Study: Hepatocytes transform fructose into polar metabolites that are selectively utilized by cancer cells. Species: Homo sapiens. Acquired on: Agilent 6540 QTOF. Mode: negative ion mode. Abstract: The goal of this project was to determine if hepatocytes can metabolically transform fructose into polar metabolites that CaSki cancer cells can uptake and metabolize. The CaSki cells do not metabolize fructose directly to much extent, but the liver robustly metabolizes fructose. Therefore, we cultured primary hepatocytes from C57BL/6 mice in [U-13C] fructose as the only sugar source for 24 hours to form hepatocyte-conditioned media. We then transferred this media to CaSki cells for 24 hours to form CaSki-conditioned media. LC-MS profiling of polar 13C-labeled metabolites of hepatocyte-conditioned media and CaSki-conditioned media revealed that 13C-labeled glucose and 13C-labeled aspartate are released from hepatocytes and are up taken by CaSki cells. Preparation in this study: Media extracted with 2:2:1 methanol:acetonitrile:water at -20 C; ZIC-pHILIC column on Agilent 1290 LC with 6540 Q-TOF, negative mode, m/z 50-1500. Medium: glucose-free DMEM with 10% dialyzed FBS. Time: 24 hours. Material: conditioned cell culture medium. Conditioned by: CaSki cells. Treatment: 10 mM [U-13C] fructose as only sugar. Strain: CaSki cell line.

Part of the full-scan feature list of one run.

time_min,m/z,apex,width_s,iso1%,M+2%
15.20,318.862,2.1e3,11,-,-
15.22,249.977,2.3e3,10,-,-
15.25,249.979,2.5e3,60,-,-
15.29,191.021,7.5e4,108,-,-
15.29,145.100,9.1e3,14,10,-
15.39,244.990,2.4e3,30,-,-
15.54,274.889,2.4e3,14,-,-
15.69,351.315,4.8e3,112,-,-
15.69,286.974,2.8e3,14,-,-
15.75,286.975,2.9e3,28,15,-
15.77,366.988,3.2e3,91,10,-
15.79,350.925,3.5e4,118,-,-
15.79,268.998,2.1e3,12,-,-
15.84,238.981,3.7e3,176,-,-
15.94,96.971,2.5e3,180,-,-
15.95,272.929,9.7e3,99,-,-
16.02,274.886,2.2e3,13,-,-
17.45,288.978,3.6e3,75,-,-
17.49,560.879,1.1e4,53,-,-
17.50,328.909,2.8e3,192,-,-
17.52,562.878,4.6e3,43,-,-
17.52,330.911,2.1e3,61,-,-
17.55,324.981,2.1e3,178,-,-
17.57,234.927,2.7e3,40,-,-
17.59,249.978,5.9e3,61,-,-
17.62,252.937,2.7e3,35,-,-
17.69,255.237,2.3e3,35,-,-
18.00,283.268,2.1e3,39,-,-
18.02,235.956,2.1e3,49,-,-
18.09,283.269,2.2e3,7,-,-
18.27,394.979,2.6e3,275,-,-
18.37,61.988,9.3e3,95,-,-
18.37,293.179,5.6e3,103,-,-
18.62,344.983,3.4e3,324,-,-
18.90,72.994,3.1e3,122,-,-
19.04,105.938,2.0e3,72,-,-
19.05,394.980,2.7e3,100,-,-
19.24,244.989,3.1e3,352,-,-
19.49,194.991,2.2e3,141,-,-
19.64,196.941,2.3e3,103,-,-
19.97,294.983,4.4e3,52,-,-
20.77,123.996,2.6e3,10,-,-
20.85,825.734,3.0e3,25,-,-
20.85,230.940,2.3e3,39,-,-
20.92,356.908,2.5e3,80,-,-
20.97,296.911,2.6e3,40,-,-
20.97,244.987,2.3e3,7,-,-
21.05,123.998,2.6e3,11,-,-
21.05,719.267,2.3e3,48,-,-
21.12,124.001,2.7e3,14,-,-
21.22,826.739,2.2e3,48,-,-
21.30,686.282,2.2e3,76,-,-
21.32,124.001,3.1e3,8,-,-
21.34,348.889,2.7e3,64,-,-
21.40,348.391,4.2e3,75,-,-
21.47,123.997,2.6e3,9,-,-
21.50,613.302,2.3e3,71,-,-
